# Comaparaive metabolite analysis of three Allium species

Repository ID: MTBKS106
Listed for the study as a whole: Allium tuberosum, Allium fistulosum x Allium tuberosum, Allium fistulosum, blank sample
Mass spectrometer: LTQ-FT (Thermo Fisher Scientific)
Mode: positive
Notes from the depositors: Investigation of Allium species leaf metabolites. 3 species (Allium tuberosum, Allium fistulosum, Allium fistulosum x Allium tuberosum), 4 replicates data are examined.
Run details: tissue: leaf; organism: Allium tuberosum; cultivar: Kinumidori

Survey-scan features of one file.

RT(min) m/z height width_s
52.02 1255.542 1.7e4 28
52.02 376.028 1.5e4 17
52.02 589.485 1.4e4 14
52.02 540.605 1.3e4 26
52.05 308.001 4.9e4 82
52.05 520.140 2.8e4 32
52.05 537.159 2.1e4 22
52.05 1186.692 1.4e4 9
52.07 371.102 2.7e4 20
52.07 526.433 1.5e4 14
52.07 608.271 1.5e4 68
52.07 798.403 1.5e4 9
52.07 308.566 1.3e4 16
52.10 556.175 5.7e4 426
52.10 1359.822 2.7e4 9
52.10 359.751 1.5e4 36
52.12 768.567 2.9e4 23
52.12 702.202 2.7e4 52
52.12 555.185 2.2e4 120
52.12 600.421 1.7e4 19
52.12 576.107 1.4e4 14
52.12 352.322 1.4e4 12
52.12 625.279 1.3e4 19
52.15 960.601 6.1e4 13
52.15 381.037 5.0e4 35
52.15 799.163 2.2e4 65
52.15 374.304 1.9e4 11
52.15 642.226 1.4e4 22
52.18 704.199 1.4e4 64
52.18 642.201 1.4e4 22
52.20 469.355 6.3e4 158
52.20 378.029 5.7e4 34
52.20 1126.696 3.1e4 96
52.20 557.174 1.6e4 47
52.20 1140.595 1.4e4 13
52.20 280.249 1.3e4 48
52.20 379.045 1.3e4 19
52.23 609.303 5.0e4 198
52.23 553.598 2.0e4 9
52.23 781.194 1.4e4 19
52.26 758.547 1.2e4 31
52.28 810.438 2.1e4 48
52.28 855.212 1.3e4 31
52.31 797.167 5.6e4 93
52.31 811.405 2.2e4 35
52.31 716.572 1.9e4 22
52.33 612.293 1.4e4 71
52.36 723.147 4.0e4 95
52.36 947.205 3.3e4 57
52.36 609.523 2.2e4 28
52.36 380.040 1.8e4 22
52.39 1019.226 3.5e4 59
52.41 739.357 3.1e4 57
52.41 1254.547 2.4e4 58
52.41 1014.311 1.9e4 89
52.41 853.254 1.8e4 54
52.44 610.275 8.5e4 217
52.44 723.382 1.5e4 53
52.44 716.216 1.3e4 14
52.47 887.397 2.5e4 52
52.47 1097.243 1.8e4 45
52.47 806.465 1.3e4 17
52.47 610.215 1.3e4 35
52.47 249.207 1.3e4 14
52.49 813.377 5.6e4 68
52.49 717.233 4.4e4 125
52.49 946.208 3.7e4 62
52.49 798.167 3.6e4 68
52.49 371.102 2.5e4 27
52.49 1146.337 1.7e4 24
52.49 1113.343 1.6e4 8
52.49 1141.630 1.5e4 5
52.52 1093.246 5.7e4 76
52.52 1255.544 1.8e4 33
52.52 927.275 1.7e4 19
52.52 810.876 1.4e4 13
52.52 641.575 1.3e4 22
52.52 798.404 1.2e4 46
52.52 271.189 1.2e4 11
52.54 1095.245 5.5e4 62
52.54 871.187 5.2e4 74
52.54 649.127 3.1e4 129
52.57 1124.725 2.5e4 17
52.57 539.618 1.3e4 14
52.60 814.377 3.2e4 40
52.60 797.403 3.0e4 48
52.60 792.249 2.6e4 91
52.60 948.205 2.0e4 60
52.60 929.232 1.7e4 35
52.60 569.193 1.7e4 30
52.60 965.303 1.6e4 45
52.60 716.217 1.3e4 11
52.60 812.996 1.2e4 44
52.62 1094.247 5.6e4 71
52.62 945.207 5.0e4 79
52.62 1253.543 3.5e4 98
52.62 1078.272 2.2e4 40
52.62 583.417 1.7e4 13
52.62 889.238 1.6e4 26
52.62 687.187 1.5e4 27
52.62 1103.711 1.5e4 16
52.62 1003.251 1.5e4 51
52.62 1243.283 1.4e4 11
52.62 463.132 1.4e4 19
52.62 629.185 1.4e4 92
52.62 1241.287 1.3e4 16
52.65 380.029 3.1e4 77
52.65 1167.267 2.9e4 67
52.65 999.566 1.7e4 13
52.68 309.998 4.4e4 54
52.68 1169.266 3.2e4 56
52.68 725.143 1.2e4 38
52.70 381.037 4.7e4 19
52.70 1020.226 3.3e4 38
52.70 380.037 2.2e4 32
52.70 576.107 1.4e4 13
52.70 541.283 1.3e4 11
52.70 871.422 1.2e4 11
52.70 611.276 1.2e4 9
52.73 702.202 2.4e4 65
52.73 1077.271 2.4e4 49
52.73 519.132 1.5e4 16
52.73 617.411 1.4e4 14
52.73 651.123 1.4e4 14
52.73 628.218 1.3e4 35
52.76 266.233 1.3e4 22
52.76 615.407 1.2e4 30
52.78 888.398 1.8e4 71
52.78 776.220 1.5e4 49
52.78 704.227 1.4e4 119
52.78 961.417 1.4e4 11
52.78 1101.668 1.2e4 11
52.81 790.252 6.8e4 105
52.81 939.293 3.5e4 42
52.81 1089.331 3.0e4 55
52.81 628.186 2.5e4 89
52.81 594.159 1.5e4 48
52.84 811.406 2.0e4 34
52.84 607.257 1.4e4 10
52.84 568.184 1.3e4 11
52.84 1023.222 1.2e4 6
52.86 777.237 5.6e4 175
52.86 1125.655 2.6e4 86
52.86 816.990 2.5e4 59
52.86 818.988 1.6e4 51
52.86 555.168 1.2e4 42
52.89 381.037 4.7e4 25
52.89 718.230 3.7e4 134
52.89 1199.705 2.3e4 13
52.89 1495.680 1.5e4 21
52.92 801.554 5.9e4 29
52.92 378.040 4.7e4 10
52.92 791.252 3.9e4 79
52.92 798.545 2.1e4 21
52.92 1123.593 1.4e4 16
52.94 810.615 4.4e4 30
52.94 778.234 3.8e4 159
52.94 849.626 2.1e4 21
52.94 818.532 1.8e4 29
52.94 816.218 1.2e4 22
52.94 557.174 1.2e4 35
52.97 1387.854 4.9e4 29
52.97 779.571 3.8e4 27
52.97 1000.296 2.1e4 60
52.97 554.196 1.2e4 75
52.97 1076.313 1.2e4 35
53.00 617.517 6.3e4 30
53.00 802.557 2.7e4 26
53.00 814.993 2.3e4 53
53.00 1156.606 1.7e4 23
53.00 617.505 1.6e4 18
53.00 941.290 1.4e4 32
53.03 817.528 3.6e4 24
53.03 863.525 2.0e4 30
53.05 811.618 2.4e4 24
53.05 1162.351 1.7e4 55
53.05 807.464 1.2e4 24
53.08 600.422 6.8e4 13
53.08 569.193 1.5e4 16
53.08 539.626 1.5e4 24
53.11 309.998 3.4e4 8
53.11 793.250 1.7e4 73
53.11 867.268 1.4e4 32
53.11 537.160 1.4e4 16
53.11 602.420 1.3e4 14
53.11 1274.753 1.2e4 14
53.16 378.040 3.8e4 6
53.16 897.633 3.4e4 57
53.16 1012.313 3.3e4 80
53.16 633.418 1.8e4 8
53.19 642.201 1.4e4 48
53.19 1110.633 1.3e4 18
53.21 719.230 1.5e4 70
53.31 309.998 3.4e4 23
53.33 565.407 5.9e4 14
53.33 435.291 2.3e4 13
53.33 661.414 1.7e4 14
53.33 583.406 1.5e4 16
53.33 889.240 1.3e4 59
53.35 649.413 1.8e4 14
